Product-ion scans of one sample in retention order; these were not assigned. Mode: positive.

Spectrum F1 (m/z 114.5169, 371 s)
72.9377:100 90.0012:4 90.9480:17

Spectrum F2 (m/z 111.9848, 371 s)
72.9376:22 77.9992:41 87.0044:100 88.0046:21 89.0023:9 90.9480:5 96.0097:5

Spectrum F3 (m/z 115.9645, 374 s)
69.0705:4 72.9377:100 73.9381:6 74.9382:9 90.9481:20 113.9639:21 114.0915:34

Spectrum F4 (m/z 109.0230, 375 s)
77.9993:56 86.0067:7 87.0044:100 96.0094:4

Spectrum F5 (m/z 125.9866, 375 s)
67.9355:17 84.9601:100 85.9458:9 102.9706:4 124.0869:14

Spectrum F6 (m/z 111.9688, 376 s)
72.9377:34 77.9992:47 87.0044:100 88.0045:35 89.0023:24 97.0099:11

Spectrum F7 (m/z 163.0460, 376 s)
72.9377:10 80.9317:7 80.9455:17 84.9601:6 98.9558:5 113.9638:21 116.9660:6 121.9580:19 122.0192:17 123.9551:6 138.0340:11 138.9932:10 139.9813:21 140.0297:100 140.9912:5 142.0254:18 163.0456:52

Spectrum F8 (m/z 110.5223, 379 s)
77.9992:49 87.0044:100 88.0045:15 89.0023:6

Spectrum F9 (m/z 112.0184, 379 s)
72.9377:32 77.9992:47 87.0044:100 88.0046:42 89.0021:13 90.9481:6 97.0097:10

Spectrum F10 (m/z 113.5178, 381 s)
70.9424:6 72.9377:100 89.0023:22 90.9481:16 98.0076:5

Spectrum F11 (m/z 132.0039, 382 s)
60.9872:11 71.9299:26 72.9376:10 78.9976:14 80.9932:25 89.9403:42 97.0080:12 99.0036:45 104.0090:20 107.9507:20 122.0193:100 132.0037:7

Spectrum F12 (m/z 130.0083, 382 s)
55.9351:18 60.9871:19 71.9298:48 72.9376:26 78.9975:86 80.9932:24 87.9449:5 89.9402:94 97.0079:92 99.0036:42 102.0134:15 104.0089:23 107.9506:44 112.9562:7 120.0236:29 122.0193:100 125.9612:11 130.0078:9

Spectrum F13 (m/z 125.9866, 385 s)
67.9354:26 84.9381:5 84.9601:100 85.9459:18 102.9486:5 102.9705:5 124.0870:13

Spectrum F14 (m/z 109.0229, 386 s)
77.9992:54 86.0068:5 87.0044:100 88.0046:7 96.0095:6

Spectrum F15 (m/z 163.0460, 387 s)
80.9456:5 122.0192:19 138.0342:9 139.9816:6 140.0297:100 142.0253:12 163.0456:47

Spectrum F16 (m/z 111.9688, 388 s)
70.9422:9 72.9376:79 77.9993:50 78.9993:11 87.0044:100 88.0046:60 89.0023:22 90.9482:12 96.0094:4 97.0097:15 98.0076:6

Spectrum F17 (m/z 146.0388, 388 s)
60.9871:4 62.9297:42 64.9279:24 103.9558:22 104.0089:4 105.9540:13 121.9662:100 122.0193:30 123.9643:62 124.0149:13 131.9617:4

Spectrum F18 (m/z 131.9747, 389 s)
60.9871:10 71.9299:15 72.9376:7 78.9975:20 80.9932:24 89.9402:30 97.0079:21 99.0036:43 104.0090:21 107.9506:14 120.0236:4 122.0193:100

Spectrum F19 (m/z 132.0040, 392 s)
60.9871:10 71.9299:20 72.9377:10 78.9975:16 80.9931:29 89.9402:35 97.0079:15 99.0036:40 104.0089:20 107.9506:17 122.0193:100 132.0038:7

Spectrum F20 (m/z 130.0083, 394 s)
55.9350:15 60.9871:21 71.9298:36 72.9376:15 78.9975:92 80.9932:22 87.9449:5 89.9402:76 97.0079:100 99.0036:34 102.0134:16 104.0089:19 106.9921:6 107.9506:30 120.0237:33 122.0193:92 125.9608:8 130.0080:11

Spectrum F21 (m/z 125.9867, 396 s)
67.9355:23 81.0702:4 84.9381:7 84.9601:100 85.9459:16 102.9485:6 124.0869:7

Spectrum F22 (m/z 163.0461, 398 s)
80.9455:7 84.9601:9 113.9639:4 114.9563:7 116.9725:7 122.0192:19 138.0341:11 139.9814:9 140.0297:100 142.0252:10 163.0456:45

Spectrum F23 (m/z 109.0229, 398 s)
77.0016:4 77.9992:56 86.0068:6 87.0044:100 88.0046:13 96.0097:4

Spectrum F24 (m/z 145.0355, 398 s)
60.9871:4 62.9297:36 64.9278:12 103.9558:21 104.0088:4 105.9539:6 121.9662:100 122.0193:32 123.9643:31 124.0150:7

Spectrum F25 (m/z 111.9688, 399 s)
70.9424:13 72.9377:100 77.9993:16 78.9992:6 87.0044:37 88.0046:53 89.0024:26 90.9481:14 97.0099:11 98.0076:6

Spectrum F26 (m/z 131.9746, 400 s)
60.9871:12 71.9299:30 72.9377:13 78.9976:22 80.9932:26 89.9402:49 97.0080:24 99.0036:47 104.0090:19 107.9506:22 120.0237:7 122.0193:100 125.9610:4

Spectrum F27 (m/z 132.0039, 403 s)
60.9871:12 71.9298:34 72.9376:16 78.9975:19 80.9931:25 89.9402:57 97.0079:20 99.0035:47 104.0088:19 107.9506:26 120.0235:6 122.0193:100 125.9608:6 132.0034:6

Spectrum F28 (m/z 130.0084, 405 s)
55.9351:22 60.9871:18 71.9298:53 72.9377:22 78.9975:99 80.9933:13 87.9447:7 89.9402:100 97.0079:100 99.0036:26 102.0134:17 104.0089:14 106.9922:7 107.9506:50 120.0237:34 122.0193:64 125.9613:10 130.0078:11

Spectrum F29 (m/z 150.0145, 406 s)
62.9297:17 64.9279:11 64.9369:7 67.9353:5 99.0036:7 103.9558:10 105.0336:6 105.0700:5 105.9632:100 107.9600:41 113.9637:7 121.9662:50 122.0191:19 123.9643:35 138.0344:5 140.0298:23 148.0184:5 150.0141:10

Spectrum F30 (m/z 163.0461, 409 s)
55.9351:4 72.9376:6 80.9455:10 84.9601:27 113.9639:10 114.9564:17 115.9639:9 116.9520:7 116.9723:23 117.9799:11 118.9676:10 121.9663:4 122.0193:15 138.0341:13 139.9816:14 140.0297:100 142.0253:10 163.0457:41

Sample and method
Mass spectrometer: Q Exactive Plus
Method: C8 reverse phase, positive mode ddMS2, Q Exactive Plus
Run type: standard
Dataset: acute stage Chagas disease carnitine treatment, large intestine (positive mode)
